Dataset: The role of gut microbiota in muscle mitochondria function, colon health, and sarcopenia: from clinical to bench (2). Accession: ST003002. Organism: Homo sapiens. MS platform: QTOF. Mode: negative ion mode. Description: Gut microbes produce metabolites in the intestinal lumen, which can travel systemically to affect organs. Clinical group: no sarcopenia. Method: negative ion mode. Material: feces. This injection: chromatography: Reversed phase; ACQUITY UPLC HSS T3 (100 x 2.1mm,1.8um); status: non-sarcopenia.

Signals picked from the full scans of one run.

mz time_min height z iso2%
343.038 1.84 3.0e2 - -
225.075 1.85 8.9e2 - -
263.020 1.85 8.3e2 - -
327.955 1.85 6.5e2 - -
554.163 1.85 5.3e2 - -
175.062 1.85 4.3e2 - -
1036.993 1.85 2.9e2 - -
382.926 1.86 1.2e3 - -
385.161 1.86 5.5e2 - -
401.110 1.86 5.0e2 - -
304.034 1.86 4.9e2 - -
378.010 1.86 4.6e2 - -
353.971 1.86 3.1e2 - -
304.078 1.87 6.2e2 - -
356.029 1.87 5.8e2 - -
428.130 1.87 4.6e2 - -
201.835 1.87 3.7e2 - -
374.155 1.87 3.0e2 - -
277.060 1.88 9.0e2 - -
401.924 1.88 4.9e2 - -
365.947 1.88 4.6e2 - -
359.004 1.88 3.0e2 - -
223.841 1.88 2.6e2 - -
243.916 1.89 1.3e3 - -
59.015 1.89 5.9e2 - -
403.920 1.89 5.0e2 - -
152.036 1.89 4.8e2 - -
158.847 1.89 4.4e2 - -
209.949 1.89 3.0e2 - -
301.103 1.89 2.8e2 - -
211.025 1.89 6.4e2 - -
167.035 1.90 9.2e2 - -
281.060 1.90 6.8e2 - -
316.150 1.90 3.7e2 - -
197.903 1.90 3.3e2 - -
360.176 1.90 3.3e2 - -
87.046 1.90 3.1e2 - -
130.088 1.91 4.4e2 - -
246.146 1.91 3.8e2 - -
147.067 1.92 8.1e2 - -
87.009 1.93 8.2e2 - -
222.023 1.93 6.5e2 - -
279.135 1.93 4.4e2 - -
245.895 1.93 4.2e2 - -
124.041 1.93 3.6e2 - -
981.015 1.93 3.3e2 - -
326.124 1.94 9.3e2 - -
299.034 1.95 8.6e2 - -
357.076 1.95 6.1e2 - -
334.932 1.96 7.0e2 - -
243.898 1.96 6.3e2 - -
141.017 1.96 3.6e2 - -
121.923 1.96 2.5e2 - -
763.249 1.97 8.5e2 - -
165.912 1.97 6.8e2 - -
210.900 1.97 3.7e2 - -
151.887 1.97 2.8e2 - -
285.036 1.98 4.1e2 - -
229.082 1.98 3.8e2 - -
305.021 1.98 2.7e2 - -
287.871 1.99 5.5e2 - -
313.885 1.99 3.0e2 - -
336.930 1.99 2.6e2 - -
245.114 1.99 1.3e3 - -
184.989 1.99 7.5e2 - -
258.145 1.99 5.7e2 - -
325.845 1.99 5.3e2 - -
193.815 1.99 3.4e2 - -
272.077 1.99 3.1e2 - -
163.007 2.00 1.2e3 - -
323.848 2.00 5.0e2 - -
263.950 2.00 4.0e2 - -
289.869 2.00 4.0e2 - -
247.984 2.00 3.0e2 - -
425.144 2.01 9.6e2 - -
277.119 2.01 5.8e2 - -
321.072 2.01 5.1e2 - -
265.082 2.01 4.0e2 - -
123.056 2.02 3.3e2 - -
320.920 2.03 6.5e2 - -
114.093 2.03 6.3e2 - -
255.899 2.03 6.1e2 - -
453.151 2.03 5.9e2 - -
116.072 2.03 4.2e2 - -
161.083 2.03 3.0e2 - -
318.923 2.04 8.0e2 - -
229.002 2.04 7.9e2 - -
291.876 2.04 5.8e2 - -
330.166 2.04 5.4e2 - -
397.069 2.04 5.1e2 - -
540.175 2.04 5.0e2 - -
293.872 2.04 4.6e2 - -
259.129 2.04 1.2e3 - -
257.897 2.04 4.9e2 - -
113.025 2.04 4.0e2 - -
188.093 2.04 2.9e2 - -
271.015 2.05 1.2e3 1 -
382.938 2.05 8.4e2 - -
361.009 2.05 7.9e2 - -
319.047 2.05 4.4e2 - -
384.934 2.05 4.3e2 - -
132.903 2.05 4.1e2 - -
334.010 2.05 3.2e2 - -
303.080 2.06 1.1e3 - -
254.079 2.06 9.8e2 - -
316.071 2.06 9.7e2 - -
276.061 2.06 5.8e2 - -
300.105 2.06 5.2e2 - -
97.960 2.06 3.8e2 - -
368.982 2.06 3.7e2 - -
338.052 2.07 1.0e3 - -
260.114 2.07 5.5e2 - -
346.161 2.08 7.7e2 - -
210.900 2.09 4.3e2 - -
141.017 2.10 4.2e2 - -
983.991 2.10 3.1e2 - -
365.017 2.11 4.4e2 - -
130.943 2.11 3.5e2 - -
398.066 2.11 3.3e2 - -
189.957 2.12 1.2e3 - -
195.933 2.12 4.3e2 - -
214.880 2.13 4.4e2 - -
130.088 2.13 4.2e2 - -
149.917 2.13 3.6e2 - -
227.103 2.13 6.8e2 - -
168.887 2.14 1.0e3 - -
201.889 2.14 6.3e2 - -
192.958 2.14 5.8e2 - -
184.884 2.14 3.8e2 - -
180.831 2.14 3.1e2 - -
243.897 2.15 5.4e2 - -
197.903 2.15 3.9e2 - -
203.056 2.15 3.3e2 - -
203.886 2.16 4.0e2 - -
181.838 2.16 3.1e2 - -
274.987 2.16 2.9e2 - -
373.173 2.17 5.6e2 - -
189.858 2.17 4.7e2 - -
186.883 2.17 3.1e2 - -
203.832 2.17 3.0e2 - -
316.150 2.18 6.3e2 - -
186.856 2.18 2.9e2 - -
315.084 2.18 5.8e2 - -
59.015 2.18 4.5e2 - -
261.007 2.19 1.3e3 - -
269.113 2.19 6.9e2 - -
181.049 2.19 4.3e2 - -
346.162 2.19 3.1e2 - -
955.969 2.19 2.9e2 - -
331.096 2.20 1.0e3 - -
236.056 2.20 8.0e2 - -
121.029 2.20 6.6e2 - -
193.815 2.20 4.2e2 - -
221.093 2.20 4.2e2 - -
122.894 2.21 1.2e3 - -
227.903 2.21 3.9e2 - -
241.976 2.21 3.2e2 - -
121.923 2.21 3.0e2 - -
194.928 2.23 9.3e2 - -
345.177 2.23 5.3e2 - -
195.906 2.23 2.9e2 - -
187.061 2.24 5.8e2 - -
453.150 2.24 3.7e2 - -
661.205 2.24 3.6e2 - -
233.103 2.25 5.1e2 - -
514.892 2.25 2.7e2 - -
393.118 2.26 6.3e2 - -
207.033 2.26 5.4e2 - -
344.182 2.26 5.4e2 - -
412.080 2.26 3.9e2 - -
251.031 2.27 4.1e2 - -
130.944 2.27 3.8e2 - -
198.907 2.27 3.3e2 - -
226.824 2.27 3.0e2 - -
1036.993 2.27 2.9e2 - -
178.050 2.28 6.5e2 - -
162.056 2.28 4.6e2 - -
393.892 2.28 3.8e2 - -
115.041 2.28 3.2e2 - -
124.891 2.29 4.0e2 - -
223.847 2.30 5.7e2 - -
99.009 2.30 5.6e2 - -
227.140 2.31 1.0e3 - -
346.899 2.31 4.5e2 - -
226.072 2.32 9.1e2 - -
124.041 2.32 7.6e2 - -
170.884 2.32 6.0e2 - -
344.902 2.32 3.7e2 - -
209.949 2.33 5.8e2 - -
453.198 2.33 5.8e2 - -
227.102 2.33 5.4e2 - -
184.884 2.33 3.8e2 - -
344.146 2.34 4.7e2 - -
216.980 2.34 3.6e2 - -
193.816 2.34 2.7e2 - -
208.931 2.34 2.6e2 - -
282.062 2.35 7.1e2 - -
501.232 2.35 3.2e2 - -
374.156 2.36 7.3e2 - -
137.025 2.36 6.8e2 - -
